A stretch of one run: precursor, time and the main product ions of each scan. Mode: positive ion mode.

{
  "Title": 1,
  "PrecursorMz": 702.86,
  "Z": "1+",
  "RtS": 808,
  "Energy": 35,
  "peak_list": [[294.90,50],[430.90,100],[566.23,15],[567.05,57],[588.08,16],[588.97,41],[606.84,8],[608.84,24],[684.74,68],[685.64,8]]
}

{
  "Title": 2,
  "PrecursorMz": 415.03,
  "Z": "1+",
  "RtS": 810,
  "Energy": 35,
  "peak_list": [[300.95,10],[321.04,5],[326.99,100],[344.68,10],[396.69,8],[399.18,4]]
}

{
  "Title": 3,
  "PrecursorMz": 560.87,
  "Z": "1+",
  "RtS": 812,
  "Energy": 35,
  "peak_list": [[158.92,22],[424.99,92],[445.81,13],[446.97,48],[466.13,16],[466.97,100],[541.09,9],[542.02,49],[542.88,85],[560.81,14]]
}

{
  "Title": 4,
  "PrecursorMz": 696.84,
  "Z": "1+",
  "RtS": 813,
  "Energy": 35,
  "peak_list": [[560.98,100],[582.97,3]]
}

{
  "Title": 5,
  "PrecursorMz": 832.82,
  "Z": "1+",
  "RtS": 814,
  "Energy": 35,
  "peak_list": [[425.00,7],[430.92,5],[560.98,15],[696.76,100],[718.85,6],[738.82,16],[814.83,3]]
}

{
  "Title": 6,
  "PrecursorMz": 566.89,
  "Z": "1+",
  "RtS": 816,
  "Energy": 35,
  "peak_list": [[430.38,17],[431.05,100],[452.06,5],[452.94,18],[472.74,11],[547.28,3],[548.08,7],[548.86,23],[566.89,3]]
}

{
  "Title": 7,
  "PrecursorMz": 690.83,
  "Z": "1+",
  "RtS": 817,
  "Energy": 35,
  "peak_list": [[553.76,8],[554.86,26],[575.98,11],[576.95,15],[593.78,3],[594.80,6],[596.82,100],[614.69,7],[671.61,7],[672.95,13]]
}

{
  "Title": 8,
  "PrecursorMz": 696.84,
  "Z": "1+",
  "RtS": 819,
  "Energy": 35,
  "peak_list": [[560.88,100],[582.94,4]]
}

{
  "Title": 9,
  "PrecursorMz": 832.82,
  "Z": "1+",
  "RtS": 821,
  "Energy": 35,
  "peak_list": [[424.90,9],[430.91,5],[560.88,14],[696.20,19],[696.80,100],[718.13,4],[718.92,8],[738.81,20],[814.87,5]]
}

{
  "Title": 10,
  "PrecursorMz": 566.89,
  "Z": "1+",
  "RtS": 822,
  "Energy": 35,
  "peak_list": [[430.89,100],[452.94,17],[472.79,9],[530.98,3],[547.90,4],[548.92,24]]
}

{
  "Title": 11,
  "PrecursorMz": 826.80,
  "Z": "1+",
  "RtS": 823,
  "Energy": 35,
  "peak_list": [[544.86,4],[560.85,6],[689.71,16],[690.82,100],[708.07,12],[711.86,7],[712.75,11],[732.84,20],[808.25,6],[808.87,7]]
}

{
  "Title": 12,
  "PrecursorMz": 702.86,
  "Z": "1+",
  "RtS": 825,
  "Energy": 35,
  "peak_list": [[294.92,70],[430.95,97],[566.19,28],[566.89,86],[570.74,11],[588.96,100],[606.58,11],[608.87,36],[684.28,24],[684.91,94]]
}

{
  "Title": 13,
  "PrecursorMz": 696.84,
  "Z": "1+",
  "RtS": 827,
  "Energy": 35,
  "peak_list": [[560.83,100],[582.98,3]]
}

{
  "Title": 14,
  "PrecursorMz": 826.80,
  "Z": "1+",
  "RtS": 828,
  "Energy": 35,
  "peak_list": [[545.03,4],[689.92,16],[690.87,100],[708.31,9],[711.87,8],[712.88,7],[732.18,5],[732.92,11],[807.88,3],[808.69,8]]
}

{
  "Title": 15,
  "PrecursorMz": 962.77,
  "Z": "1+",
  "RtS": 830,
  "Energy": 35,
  "peak_list": [[826.77,100],[848.86,5],[868.89,3]]
}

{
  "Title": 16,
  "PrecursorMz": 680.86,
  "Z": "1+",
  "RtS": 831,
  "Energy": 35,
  "peak_list": [[544.85,100],[565.92,11],[566.88,28],[584.03,5],[586.88,28],[595.99,3],[604.74,4],[662.84,30],[680.88,4]]
}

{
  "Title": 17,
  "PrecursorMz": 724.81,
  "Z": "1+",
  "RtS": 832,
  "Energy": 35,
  "peak_list": [[431.00,68],[579.12,14],[587.80,22],[588.97,68],[609.89,100],[610.93,60],[630.91,26],[705.82,30],[706.87,55],[707.86,12]]
}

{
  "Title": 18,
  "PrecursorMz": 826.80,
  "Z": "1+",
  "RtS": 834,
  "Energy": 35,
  "peak_list": [[545.07,6],[560.89,8],[689.85,18],[690.91,100],[708.29,10],[711.99,7],[712.94,10],[732.81,19],[807.84,7],[808.89,7]]
}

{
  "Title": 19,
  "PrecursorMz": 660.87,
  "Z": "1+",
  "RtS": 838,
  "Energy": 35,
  "peak_list": [[525.06,29],[528.97,48],[545.96,32],[546.93,93],[566.09,28],[566.97,46],[624.76,32],[641.98,37],[642.91,100],[647.80,24]]
}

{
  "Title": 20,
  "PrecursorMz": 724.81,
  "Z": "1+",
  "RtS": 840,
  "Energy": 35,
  "peak_list": [[431.04,100],[587.85,21],[588.85,49],[609.85,96],[610.98,79],[630.92,22],[705.39,15],[706.31,23],[706.93,67],[724.63,20]]
}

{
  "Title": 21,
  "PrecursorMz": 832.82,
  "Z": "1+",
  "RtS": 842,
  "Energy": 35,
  "peak_list": [[424.85,9],[430.94,6],[560.95,16],[696.22,16],[696.90,100],[718.23,4],[718.90,8],[738.93,13],[814.73,6],[817.17,4]]
}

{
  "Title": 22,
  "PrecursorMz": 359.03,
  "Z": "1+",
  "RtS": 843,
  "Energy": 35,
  "peak_list": [[264.82,4],[267.95,6],[269.08,14],[270.08,22],[271.12,10],[287.16,6],[326.97,9],[340.98,100],[342.09,4],[358.90,11]]
}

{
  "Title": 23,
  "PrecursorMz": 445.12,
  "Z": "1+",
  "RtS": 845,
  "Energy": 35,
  "peak_list": [[309.00,4],[330.86,10],[341.11,21],[350.93,7],[426.89,60],[427.95,9],[429.06,100],[444.85,5]]
}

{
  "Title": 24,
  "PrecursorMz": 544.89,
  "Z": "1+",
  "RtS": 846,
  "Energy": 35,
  "peak_list": [[158.99,6],[288.15,6],[430.85,100],[449.20,5],[450.39,9],[450.99,19],[526.04,17],[526.89,59],[527.84,6],[544.75,5]]
}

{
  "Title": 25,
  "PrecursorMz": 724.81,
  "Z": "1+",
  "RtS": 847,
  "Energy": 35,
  "peak_list": [[430.96,78],[587.95,36],[588.96,79],[606.84,12],[609.91,100],[610.91,78],[630.85,25],[688.69,13],[705.96,27],[706.80,74]]
}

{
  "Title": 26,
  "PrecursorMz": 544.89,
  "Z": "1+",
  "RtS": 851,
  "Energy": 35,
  "peak_list": [[159.05,9],[407.94,5],[430.21,15],[430.93,100],[450.03,11],[450.99,24],[525.86,18],[526.86,65],[527.91,6],[544.96,12]]
}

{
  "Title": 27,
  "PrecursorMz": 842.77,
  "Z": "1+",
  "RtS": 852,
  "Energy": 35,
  "peak_list": [[560.94,100],[706.05,44],[706.86,36],[727.77,48],[728.79,62],[747.97,16],[748.67,22],[823.83,26],[824.75,58],[830.50,17]]
}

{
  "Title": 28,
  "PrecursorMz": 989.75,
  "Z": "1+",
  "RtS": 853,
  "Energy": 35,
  "peak_list": [[560.97,39],[561.91,9],[620.42,9],[696.83,100],[852.71,67],[853.77,30],[874.77,40],[875.58,52],[894.03,10],[971.14,20]]
}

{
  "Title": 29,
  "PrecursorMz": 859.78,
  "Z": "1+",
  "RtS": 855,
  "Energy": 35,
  "peak_list": [[430.99,18],[722.83,13],[723.78,42],[744.70,35],[745.73,100],[764.79,17],[765.76,12],[840.73,33],[841.77,32],[842.78,8]]
}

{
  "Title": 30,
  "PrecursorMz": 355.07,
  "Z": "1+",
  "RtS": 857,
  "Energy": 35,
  "peak_list": [[267.02,100],[285.00,15],[339.12,5]]
}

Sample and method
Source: Homo sapiens
Acquired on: Thermo LTQ XL
Method: gel loaded with 2ug_Protein
Fraction: gel slice S
Material: sweat
Treatment: exercise on treadmill
Sample: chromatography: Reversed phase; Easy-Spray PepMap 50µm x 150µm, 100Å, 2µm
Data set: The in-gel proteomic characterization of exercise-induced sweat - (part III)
